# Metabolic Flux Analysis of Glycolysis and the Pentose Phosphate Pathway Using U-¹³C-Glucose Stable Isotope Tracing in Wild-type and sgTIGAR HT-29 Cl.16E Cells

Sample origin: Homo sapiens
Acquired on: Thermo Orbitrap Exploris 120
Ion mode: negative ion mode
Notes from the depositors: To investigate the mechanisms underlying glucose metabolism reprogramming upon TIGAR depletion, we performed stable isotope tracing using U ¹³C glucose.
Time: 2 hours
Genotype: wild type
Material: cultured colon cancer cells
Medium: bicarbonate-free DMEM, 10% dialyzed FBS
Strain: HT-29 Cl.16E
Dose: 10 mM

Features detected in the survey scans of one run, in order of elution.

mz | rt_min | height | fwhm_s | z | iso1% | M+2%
562.084 | 1.60 | 3.6e5 | 4 | 1 | 21 | -
195.906 | 1.60 | 3.6e5 | 4 | - | - | -
807.246 | 1.60 | 3.2e5 | 4 | 1 | 36 | -
247.898 | 1.60 | 2.5e5 | 4 | - | - | -
162.914 | 1.60 | 2.1e5 | 3 | - | - | -
101.061 | 1.60 | 1.6e6 | 2 | - | - | -
202.079 | 1.60 | 9.9e5 | 4 | 1 | 14 | -
502.850 | 1.60 | 6.4e5 | 4 | - | - | -
672.805 | 1.60 | 5.4e5 | 4 | - | - | -
115.921 | 1.60 | 5.4e5 | 3 | - | - | -
136.892 | 1.60 | 2.4e5 | 4 | - | - | -
848.964 | 1.60 | 2.1e5 | 4 | - | - | -
201.071 | 1.60 | 1.7e5 | 3 | - | - | -
152.911 | 1.61 | 1.5e6 | 2 | - | - | -
571.854 | 1.61 | 9.4e5 | 4 | - | - | -
197.906 | 1.61 | 7.7e5 | 4 | - | - | -
106.918 | 1.61 | 6.2e5 | 4 | - | - | -
656.831 | 1.61 | 5.7e5 | 4 | - | - | -
901.994 | 1.61 | 5.4e5 | 4 | - | - | -
241.899 | 1.61 | 4.9e5 | 3 | - | - | -
832.991 | 1.61 | 4.8e5 | 4 | - | - | -
249.892 | 1.61 | 4.3e5 | 4 | - | - | -
1002.945 | 1.61 | 2.9e5 | 4 | - | - | -
307.151 | 1.61 | 2.4e5 | 3 | - | - | -
130.087 | 1.61 | 2.0e5 | 38 | - | - | -
213.951 | 1.61 | 1.9e5 | 2 | - | - | -
231.944 | 1.61 | 1.7e6 | 3 | - | - | -
401.899 | 1.61 | 1.4e6 | 4 | - | - | -
417.873 | 1.61 | 5.2e5 | 4 | - | - | -
986.971 | 1.61 | 3.1e5 | 4 | - | - | -
977.201 | 1.61 | 2.7e5 | 4 | - | - | -
842.760 | 1.61 | 2.5e5 | 4 | - | - | -
120.032 | 1.61 | 2.1e5 | 13 | - | - | -
200.908 | 1.61 | 2.0e5 | 4 | - | - | -
818.020 | 1.61 | 1.8e5 | 3 | - | - | -
148.970 | 1.61 | 1.8e5 | 5 | - | - | -
826.787 | 1.62 | 2.0e5 | 4 | - | - | -
518.824 | 1.62 | 1.7e5 | 4 | - | - | -
332.895 | 1.62 | 1.7e5 | 4 | - | - | -
168.989 | 1.62 | 6.0e5 | 8 | - | - | -
741.809 | 1.62 | 3.8e5 | 4 | - | - | -
334.978 | 1.63 | 5.7e5 | 2 | 1 | 9 | 47
208.119 | 1.63 | 1.7e5 | 4 | - | - | -
773.757 | 1.63 | 1.7e5 | 4 | - | - | -
101.061 | 1.64 | 1.5e6 | 2 | - | - | -
85.029 | 1.64 | 3.6e5 | 4 | - | - | -
129.019 | 1.64 | 2.8e5 | 4 | - | - | -
217.878 | 1.64 | 1.9e5 | 2 | - | - | -
74.025 | 1.64 | 1.7e5 | 8 | - | - | -
143.991 | 1.66 | 3.8e5 | 2 | - | - | -
153.067 | 1.68 | 4.0e5 | 6 | 1 | 8 | 19
158.082 | 1.69 | 2.8e5 | 4 | - | - | -
238.045 | 1.70 | 4.1e5 | 5 | 1 | 9 | 20
235.070 | 1.70 | 3.5e5 | 5 | 1 | 13 | -
116.929 | 1.71 | 4.6e5 | 4 | - | - | -
119.947 | 1.71 | 3.3e5 | 5 | - | - | -
143.991 | 1.73 | 3.9e5 | 4 | - | - | -
119.947 | 1.77 | 3.3e5 | 18 | - | - | -
116.929 | 1.78 | 4.1e5 | 1 | - | - | -
143.991 | 1.79 | 4.5e5 | 4 | - | - | -
116.929 | 1.79 | 4.1e5 | 2 | - | - | -
178.051 | 1.80 | 2.7e5 | 6 | - | - | -
143.991 | 1.82 | 4.4e5 | 2 | - | - | -
116.929 | 1.83 | 4.1e5 | 3 | - | - | -
163.018 | 1.84 | 3.6e5 | 1 | - | - | -
136.007 | 1.84 | 2.7e5 | 1 | - | - | -
143.991 | 1.84 | 4.4e5 | 2 | - | - | -
108.020 | 1.85 | 1.7e5 | 2 | - | - | -
186.114 | 1.85 | 2.1e5 | 2 | - | - | -
136.007 | 1.86 | 4.8e5 | 4 | - | - | -
236.004 | 1.86 | 2.8e5 | 3 | 1 | 7 | -
163.018 | 1.86 | 6.0e5 | 3 | 1 | 6 | 7
247.996 | 1.86 | 2.1e5 | 4 | - | - | -
168.989 | 1.87 | 4.1e5 | 9 | - | - | -
143.991 | 1.90 | 4.4e5 | 2 | - | - | -
186.114 | 1.92 | 4.3e5 | 5 | 1 | 11 | -
116.929 | 1.92 | 3.1e5 | 4 | - | - | -
87.045 | 1.92 | 2.0e5 | 3 | - | - | -
112.052 | 1.93 | 3.2e5 | 2 | - | - | -
87.045 | 1.94 | 2.3e5 | 4 | - | - | -
116.972 | 1.96 | 1.7e5 | 5 | - | - | -
168.989 | 1.98 | 3.2e5 | 2 | - | - | -
116.929 | 1.99 | 3.0e5 | 2 | - | - | -
267.074 | 2.01 | 4.3e5 | 4 | - | - | -
116.929 | 2.03 | 2.8e5 | 1 | - | - | -
112.052 | 2.04 | 3.3e5 | 2 | - | - | -
223.020 | 2.07 | 2.9e5 | 30 | - | - | -
130.087 | 2.07 | 1.8e5 | 14 | - | - | -
119.947 | 2.07 | 2.4e5 | 5 | - | - | -
283.029 | 2.09 | 2.0e5 | 16 | - | - | -
116.973 | 2.10 | 1.7e5 | 8 | - | - | -
201.026 | 2.11 | 1.4e6 | 17 | - | - | -
305.023 | 2.11 | 4.5e5 | 30 | - | - | -
387.026 | 2.12 | 2.9e5 | 28 | - | - | -
143.991 | 2.13 | 5.8e5 | 15 | 1 | 3 | -
203.023 | 2.14 | 2.1e5 | 35 | - | - | -
116.929 | 2.15 | 2.9e5 | 2 | - | - | -
85.004 | 2.17 | 4.1e5 | 21 | - | - | -
72.009 | 2.17 | 4.7e5 | 1 | - | - | -
120.032 | 2.17 | 2.0e5 | 30 | - | - | -
130.051 | 2.18 | 4.3e5 | 2 | - | - | -
157.062 | 2.18 | 1.7e5 | 5 | - | - | -
164.067 | 2.19 | 2.4e5 | 2 | - | - | -
144.067 | 2.19 | 2.1e5 | 4 | - | - | -
539.197 | 2.20 | 2.0e5 | 4 | - | - | -
158.939 | 2.20 | 2.0e5 | 22 | - | - | -
280.013 | 2.20 | 1.8e5 | 5 | - | - | -
221.113 | 2.20 | 2.5e5 | 5 | - | - | -
166.076 | 2.20 | 2.1e5 | 4 | - | - | -
72.009 | 2.21 | 8.1e5 | 2 | - | - | -
148.048 | 2.21 | 7.4e5 | 1 | 1 | 5 | -
515.139 | 2.21 | 6.7e5 | 5 | 1 | 30 | -
115.040 | 2.21 | 5.0e5 | 4 | - | - | -
112.052 | 2.21 | 3.9e5 | 9 | - | - | -
597.142 | 2.21 | 3.6e5 | 6 | - | - | -
103.040 | 2.21 | 2.1e5 | 5 | - | - | -
807.258 | 2.21 | 1.9e5 | 3 | 1 | 51 | -
445.092 | 2.21 | 1.7e5 | 5 | - | - | -
143.046 | 2.21 | 1.9e6 | 3 | 1 | 6 | 3
271.052 | 2.21 | 6.4e5 | 4 | 1 | 14 | -
538.194 | 2.21 | 6.3e5 | 4 | - | - | -
620.197 | 2.21 | 5.6e5 | 4 | 1 | 32 | 7
203.087 | 2.21 | 3.8e5 | 5 | - | - | -
702.200 | 2.21 | 3.4e5 | 4 | 1 | 36 | 11
411.141 | 2.21 | 2.7e5 | 4 | 1 | 32 | 15
493.144 | 2.21 | 2.0e5 | 5 | 1 | 39 | -
518.113 | 2.21 | 1.8e5 | 4 | - | - | -
433.136 | 2.21 | 9.4e5 | 4 | 1 | 28 | -
222.030 | 2.21 | 6.5e5 | 6 | - | - | -
306.083 | 2.21 | 5.0e5 | 6 | 1 | 11 | -
367.106 | 2.21 | 3.5e5 | 4 | 1 | 21 | 12
224.028 | 2.21 | 3.2e5 | 7 | 1 | 11 | -
725.254 | 2.21 | 1.9e5 | 2 | 1 | 40 | -
636.171 | 2.21 | 1.7e5 | 4 | 1 | 34 | -
160.936 | 2.22 | 3.3e5 | 21 | - | - | -
270.058 | 2.22 | 2.4e5 | 3 | - | - | -
165.069 | 2.22 | 2.0e5 | 3 | - | - | -
197.155 | 2.22 | 1.8e5 | 9 | - | - | -
116.929 | 2.22 | 4.6e5 | 8 | - | - | -
201.025 | 2.23 | 1.4e6 | 1 | 1 | 16 | -
168.989 | 2.23 | 3.3e5 | 6 | - | - | -
322.061 | 2.23 | 2.9e5 | 7 | - | - | -
250.053 | 2.23 | 2.8e5 | 6 | 1 | 15 | -
134.895 | 2.24 | 1.9e5 | 8 | - | - | -
410.081 | 2.24 | 3.5e5 | 8 | 1 | 19 | -
148.049 | 2.25 | 3.6e5 | 2 | - | - | -
328.078 | 2.25 | 2.5e5 | 8 | - | - | -
492.084 | 2.25 | 2.9e5 | 4 | 1 | 22 | -
305.023 | 2.27 | 2.5e5 | 3 | - | - | -
212.090 | 2.28 | 1.8e6 | 1 | - | - | -
215.065 | 2.28 | 7.0e5 | 1 | - | - | -
317.148 | 2.30 | 7.4e5 | 4 | 1 | 17 | -
112.052 | 2.30 | 3.9e5 | 2 | - | - | -
294.094 | 2.30 | 2.9e5 | 7 | - | - | -
253.145 | 2.31 | 2.7e5 | 8 | - | - | -
160.007 | 2.31 | 2.6e5 | 6 | - | - | -
307.047 | 2.31 | 1.7e5 | 6 | - | - | -
243.062 | 2.32 | 4.7e5 | 3 | 1 | 10 | -
70.030 | 2.32 | 3.5e5 | 5 | - | - | -
168.989 | 2.32 | 2.8e5 | 7 | - | - | -
244.985 | 2.32 | 1.8e5 | 7 | - | - | -
188.046 | 2.32 | 4.2e5 | 3 | - | - | -
436.240 | 2.32 | 4.1e5 | 3 | - | - | -
131.084 | 2.32 | 2.9e5 | 2 | - | - | -
190.043 | 2.32 | 1.7e5 | 5 | - | - | -
364.282 | 2.32 | 1.7e5 | 3 | - | - | -
215.065 | 2.33 | 1.9e6 | 5 | 1 | 8 | -
447.170 | 2.33 | 7.6e5 | 5 | 1 | 20 | -
209.155 | 2.33 | 5.8e5 | 7 | - | - | -
116.929 | 2.33 | 5.3e5 | 6 | - | - | -
529.173 | 2.33 | 4.6e5 | 5 | 1 | 23 | -
288.077 | 2.33 | 4.5e5 | 6 | - | - | -
359.150 | 2.33 | 2.9e5 | 4 | 1 | 22 | -
377.123 | 2.33 | 2.1e5 | 4 | - | - | -
265.148 | 2.33 | 2.0e5 | 5 | - | - | -
449.194 | 2.33 | 1.7e5 | 3 | - | - | -
123.902 | 2.33 | 1.7e5 | 19 | - | - | -
208.065 | 2.33 | 5.0e5 | 5 | 1 | 12 | -
600.247 | 2.33 | 4.6e5 | 4 | 1 | 29 | -
425.176 | 2.33 | 2.4e5 | 5 | 1 | 31 | 20
682.250 | 2.33 | 2.2e5 | 4 | - | - | -
441.153 | 2.33 | 2.0e5 | 4 | - | - | -
534.218 | 2.33 | 1.8e5 | 3 | - | - | -
202.079 | 2.34 | 6.7e5 | 5 | 1 | 20 | -
272.099 | 2.34 | 6.0e5 | 6 | 1 | 13 | 19
518.244 | 2.34 | 5.7e5 | 4 | 1 | 27 | -
343.172 | 2.34 | 3.9e5 | 4 | 1 | 27 | 17
293.175 | 2.34 | 1.7e5 | 6 | 1 | 25 | -
365.167 | 2.34 | 8.7e5 | 4 | 1 | 17 | -
188.046 | 2.34 | 5.4e5 | 3 | - | - | -
203.087 | 2.34 | 4.1e5 | 5 | - | - | -
299.138 | 2.34 | 4.0e5 | 4 | 1 | 12 | 7
378.120 | 2.34 | 3.0e5 | 4 | - | - | -
131.084 | 2.34 | 2.9e5 | 2 | - | - | -
246.028 | 2.34 | 2.0e5 | 5 | - | - | -
132.092 | 2.35 | 3.8e5 | 4 | - | - | -
532.148 | 2.35 | 2.1e5 | 5 | - | - | -
128.035 | 2.35 | 2.0e5 | 36 | - | - | -
507.179 | 2.35 | 1.8e5 | 6 | - | - | -
114.056 | 2.36 | 3.5e5 | 5 | - | - | -
611.176 | 2.36 | 1.8e5 | 6 | - | - | -
376.097 | 2.36 | 3.7e5 | 8 | 1 | 21 | -
85.004 | 2.37 | 4.6e5 | 13 | - | - | -
458.100 | 2.37 | 2.7e5 | 8 | 1 | 17 | -
354.102 | 2.37 | 1.7e5 | 8 | 1 | 20 | -
160.936 | 2.38 | 2.4e5 | 16 | - | - | -
120.032 | 2.38 | 1.8e5 | 11 | - | - | -
119.947 | 2.38 | 2.3e5 | 10 | - | - | -
178.051 | 2.39 | 2.4e5 | 4 | - | - | -
201.026 | 2.40 | 1.2e6 | 12 | - | - | -
305.023 | 2.40 | 3.1e5 | 6 | - | - | -
119.947 | 2.40 | 2.4e5 | 1 | - | - | -
387.026 | 2.40 | 2.1e5 | 6 | - | - | -
223.020 | 2.40 | 1.9e5 | 7 | - | - | -
143.991 | 2.41 | 4.3e5 | 7 | - | - | -
168.989 | 2.41 | 2.5e5 | 3 | - | - | -
119.947 | 2.41 | 2.6e5 | 4 | - | - | -
132.012 | 2.42 | 1.2e6 | 1 | - | - | -
189.971 | 2.42 | 1.9e5 | 1 | - | - | -
181.051 | 2.44 | 1.8e5 | 6 | - | - | -
216.990 | 2.44 | 1.8e6 | 2 | - | - | -
235.997 | 2.45 | 1.8e5 | 5 | 1 | 9 | -
117.958 | 2.45 | 1.9e5 | 5 | - | - | -
287.014 | 2.46 | 1.3e6 | 6 | 1 | 9 | 9
214.016 | 2.46 | 9.7e5 | 3 | - | - | -
318.001 | 2.46 | 1.8e5 | 5 | 1 | 10 | -
216.990 | 2.46 | 1.8e6 | 5 | 1 | 5 | 6
214.016 | 2.47 | 8.9e5 | 4 | - | - | -
116.929 | 2.47 | 3.2e5 | 4 | - | - | -
168.025 | 2.48 | 3.0e5 | 3 | - | - | -
166.018 | 2.50 | 7.0e5 | 5 | 1 | 4 | 5
168.025 | 2.50 | 3.5e5 | 2 | - | - | -
285.089 | 2.51 | 1.6e6 | 4 | 1 | 13 | 5
189.971 | 2.51 | 3.4e5 | 7 | - | - | -
376.097 | 2.51 | 1.8e5 | 9 | - | - | -
529.173 | 2.51 | 1.7e5 | 5 | - | - | -
367.092 | 2.51 | 1.9e5 | 3 | - | - | -
133.016 | 2.52 | 3.2e5 | 2 | - | - | -
447.170 | 2.52 | 2.9e5 | 5 | 1 | 20 | -
119.947 | 2.52 | 2.9e5 | 7 | - | - | -
188.046 | 2.52 | 3.4e5 | 5 | - | - | -
288.077 | 2.52 | 3.2e5 | 6 | 1 | 19 | -
312.038 | 2.52 | 2.3e5 | 3 | - | - | -
520.167 | 2.52 | 1.9e5 | 5 | - | - | -
157.037 | 2.53 | 8.0e5 | 3 | 1 | 6 | -
365.167 | 2.53 | 3.4e5 | 4 | 1 | 24 | -
215.065 | 2.53 | 8.4e5 | 6 | - | - | -
209.155 | 2.53 | 5.4e5 | 8 | - | - | -
343.172 | 2.53 | 2.4e5 | 3 | - | - | -
299.138 | 2.53 | 2.3e5 | 4 | 1 | 21 | -
310.113 | 2.53 | 2.3e5 | 3 | 1 | 14 | -
293.175 | 2.53 | 2.0e5 | 6 | 1 | 26 | -
88.040 | 2.53 | 1.8e5 | 4 | - | - | -
74.025 | 2.53 | 1.8e5 | 20 | - | - | -
116.929 | 2.53 | 5.8e5 | 5 | - | - | -
111.020 | 2.53 | 4.5e5 | 5 | 1 | 16 | 13
272.099 | 2.54 | 4.2e5 | 5 | 1 | 12 | -
253.145 | 2.54 | 2.9e5 | 6 | 1 | 21 | -
356.159 | 2.55 | 9.3e5 | 3 | 1 | 20 | -
358.084 | 2.55 | 4.5e5 | 4 | 1 | 23 | -
261.041 | 2.55 | 3.9e5 | 4 | - | - | -
168.989 | 2.55 | 2.9e5 | 24 | - | - | -
204.086 | 2.55 | 1.5e6 | 4 | - | - | -
288.060 | 2.55 | 7.1e5 | 4 | 1 | 15 | -
159.093 | 2.55 | 4.3e5 | 4 | 1 | 14 | -
116.051 | 2.55 | 4.2e5 | 4 | 1 | 11 | -
89.024 | 2.55 | 2.9e5 | 36 | - | - | -
438.163 | 2.55 | 2.5e5 | 4 | 1 | 25 | -
378.141 | 2.55 | 1.7e5 | 4 | - | - | -
429.154 | 2.56 | 4.4e5 | 3 | 1 | 25 | -
112.052 | 2.56 | 3.5e5 | 5 | - | - | -
285.086 | 2.56 | 8.0e5 | 4 | - | - | -
134.895 | 2.56 | 2.8e5 | 10 | - | - | -
225.065 | 2.57 | 6.4e5 | 4 | 1 | 12 | -
307.068 | 2.57 | 3.9e5 | 4 | 1 | 17 | -
389.071 | 2.57 | 1.8e5 | 4 | 1 | 28 | -
85.004 | 2.58 | 3.6e5 | 7 | - | - | -
145.053 | 2.59 | 1.4e6 | 1 | - | - | -
201.026 | 2.59 | 1.2e6 | 3 | - | - | -
125.036 | 2.60 | 3.2e5 | 2 | - | - | -
146.966 | 2.61 | 9.1e5 | 2 | - | - | -
119.947 | 2.61 | 2.5e5 | 1 | - | - | -
125.036 | 2.62 | 5.8e5 | 1 | - | - | -
116.929 | 2.62 | 5.2e5 | 4 | - | - | -
275.075 | 2.63 | 3.8e5 | 5 | - | - | -
203.023 | 2.63 | 2.4e5 | 10 | - | - | -
115.051 | 2.64 | 1.2e6 | 2 | 1 | 11 | -
85.004 | 2.64 | 5.1e5 | 15 | - | - | -
320.098 | 2.64 | 2.1e5 | 4 | 1 | 20 | -
318.055 | 2.64 | 2.0e5 | 4 | - | - | -
315.081 | 2.64 | 4.9e5 | 4 | 1 | 18 | -
152.002 | 2.64 | 4.7e5 | 1 | - | - | -
112.986 | 2.64 | 2.6e5 | 6 | - | - | -
272.065 | 2.64 | 2.1e5 | 5 | - | - | -
115.051 | 2.65 | 1.4e6 | 2 | 1 | 10 | -
125.036 | 2.65 | 9.4e5 | 3 | 1 | 10 | -
276.068 | 2.65 | 7.4e5 | 5 | 1 | 17 | 8
117.058 | 2.65 | 6.1e5 | 4 | - | - | -
236.088 | 2.65 | 4.4e5 | 4 | - | - | -
84.009 | 2.65 | 3.9e5 | 4 | - | - | -
299.084 | 2.65 | 3.2e5 | 4 | - | - | -
387.026 | 2.65 | 3.0e5 | 9 | - | - | -
147.060 | 2.65 | 2.6e5 | 2 | 1 | 19 | 33
97.041 | 2.65 | 2.2e5 | 3 | - | - | -
300.087 | 2.65 | 2.2e5 | 5 | - | - | -
142.020 | 2.65 | 1.9e5 | 16 | - | - | -
72.993 | 2.65 | 1.9e5 | 6 | - | - | -
146.056 | 2.65 | 7.0e5 | 2 | - | - | -
87.056 | 2.65 | 5.3e5 | 4 | - | - | -
101.036 | 2.65 | 4.1e5 | 5 | 1 | 8 | -
371.114 | 2.65 | 3.8e5 | 2 | 1 | 20 | -
88.060 | 2.65 | 2.3e5 | 4 | - | - | -
366.098 | 2.66 | 7.0e5 | 3 | 1 | 19 | -
237.091 | 2.66 | 3.0e5 | 4 | - | - | -
223.020 | 2.66 | 2.8e5 | 10 | - | - | -
234.081 | 2.66 | 1.1e6 | 5 | - | - | -
112.052 | 2.66 | 3.6e5 | 4 | - | - | -
127.042 | 2.66 | 3.5e5 | 4 | - | - | -
143.991 | 2.66 | 3.2e5 | 6 | - | - | -
357.062 | 2.67 | 3.0e5 | 4 | - | - | -
153.067 | 2.67 | 2.0e5 | 3 | - | - | -
289.131 | 2.67 | 1.8e5 | 2 | 1 | 21 | -
235.974 | 2.67 | 4.1e5 | 55 | - | - | -
112.052 | 2.67 | 3.9e5 | 1 | - | - | -
120.032 | 2.67 | 2.2e5 | 20 | - | - | -
217.003 | 2.68 | 1.3e6 | 51 | - | - | -
234.976 | 2.68 | 4.0e5 | 16 | - | - | -
106.981 | 2.68 | 2.5e5 | 4 | - | - | -
147.068 | 2.68 | 1.7e5 | 4 | - | - | -
283.029 | 2.68 | 1.8e5 | 10 | - | - | -
222.098 | 2.69 | 7.0e5 | 4 | 1 | 13 | -
201.025 | 2.69 | 1.4e6 | 7 | - | - | -
305.023 | 2.69 | 4.4e5 | 9 | - | - | -
143.991 | 2.69 | 3.2e5 | 9 | - | - | -
217.109 | 2.70 | 6.9e5 | 5 | 1 | 12 | -
263.097 | 2.70 | 4.5e5 | 6 | 1 | 14 | 7
258.075 | 2.70 | 4.3e5 | 4 | 1 | 9 | 36
233.086 | 2.70 | 3.1e5 | 8 | 1 | 13 | -
236.971 | 2.70 | 1.8e5 | 15 | - | - | -
112.052 | 2.70 | 3.4e5 | 2 | - | - | -
116.972 | 2.71 | 2.2e5 | 11 | - | - | -
134.895 | 2.71 | 1.7e5 | 2 | - | - | -
236.980 | 2.72 | 2.5e5 | 3 | - | - | -
89.024 | 2.72 | 2.9e5 | 4 | - | - | -
116.929 | 2.74 | 4.1e5 | 1 | - | - | -
128.035 | 2.75 | 1.0e6 | 5 | - | - | -
242.065 | 2.75 | 1.8e5 | 4 | - | - | -
233.021 | 2.76 | 1.5e6 | 2 | 1 | 7 | 4
134.895 | 2.76 | 2.9e5 | 12 | - | - | -
206.002 | 2.76 | 4.3e5 | 4 | 1 | 9 | -
203.023 | 2.76 | 1.9e5 | 3 | - | - | -
290.055 | 2.76 | 1.9e5 | 4 | - | - | -
100.040 | 2.76 | 1.9e5 | 4 | - | - | -
319.077 | 2.76 | 8.6e5 | 3 | 1 | 10 | 9
394.053 | 2.76 | 2.3e5 | 4 | - | - | -
476.056 | 2.76 | 1.8e5 | 4 | - | - | -
230.047 | 2.77 | 1.5e6 | 4 | 1 | 8 | 5
201.026 | 2.77 | 1.1e6 | 5 | - | - | -
88.040 | 2.77 | 2.2e5 | 14 | - | - | -
312.050 | 2.77 | 1.8e5 | 4 | 1 | 13 | -
151.061 | 2.78 | 3.2e5 | 4 | 1 | 7 | -
92.034 | 2.79 | 1.2e6 | 1 | - | - | -
171.027 | 2.80 | 5.2e5 | 1 | - | - | -
171.947 | 2.80 | 7.6e5 | 8 | - | - | -
260.057 | 2.80 | 4.2e5 | 2 | 1 | 10 | 6
182.013 | 2.80 | 1.7e5 | 5 | - | - | -
188.045 | 2.81 | 8.1e5 | 1 | - | - | -
174.957 | 2.81 | 2.2e5 | 2 | - | - | -
152.002 | 2.81 | 5.1e5 | 2 | - | - | -
78.919 | 2.81 | 8.5e5 | 1 | - | - | -
188.045 | 2.82 | 1.8e6 | 1 | - | - | -
187.047 | 2.82 | 1.8e5 | 2 | - | - | -
187.049 | 2.82 | 5.0e5 | 2 | - | - | -
112.052 | 2.82 | 3.7e5 | 17 | - | - | -
247.014 | 2.82 | 2.7e5 | 8 | - | - | -
173.963 | 2.83 | 3.7e5 | 5 | - | - | -
207.058 | 2.83 | 2.8e5 | 2 | - | - | -
120.032 | 2.83 | 2.0e5 | 11 | - | - | -
203.087 | 2.83 | 1.1e6 | 5 | - | - | -
165.894 | 2.83 | 3.0e5 | 3 | - | - | -
246.978 | 2.83 | 2.9e5 | 5 | - | - | -
163.896 | 2.83 | 2.8e5 | 4 | - | - | -
99.926 | 2.84 | 2.1e5 | 7 | - | - | -
226.089 | 2.84 | 6.7e5 | 2 | - | - | -
333.127 | 2.84 | 6.6e5 | 4 | 1 | 14 | -
319.131 | 2.84 | 5.9e5 | 3 | 1 | 15 | -
300.028 | 2.84 | 5.4e5 | 2 | - | - | -
219.101 | 2.84 | 3.2e5 | 3 | - | - | -
240.085 | 2.84 | 2.7e5 | 4 | - | - | -
412.120 | 2.84 | 2.4e5 | 2 | - | - | -
481.178 | 2.84 | 2.3e5 | 2 | - | - | -
114.024 | 2.84 | 2.1e5 | 5 | - | - | -
74.024 | 2.84 | 2.0e5 | 6 | - | - | -
225.093 | 2.84 | 2.0e5 | 3 | - | - | -
346.091 | 2.84 | 1.8e5 | 3 | - | - | -
300.106 | 2.85 | 9.9e5 | 4 | 1 | 16 | -
318.029 | 2.85 | 9.0e5 | 3 | - | - | -
91.031 | 2.85 | 8.3e5 | 6 | - | - | -
191.055 | 2.85 | 6.6e5 | 3 | - | - | -
298.030 | 2.85 | 6.4e5 | 2 | - | - | -
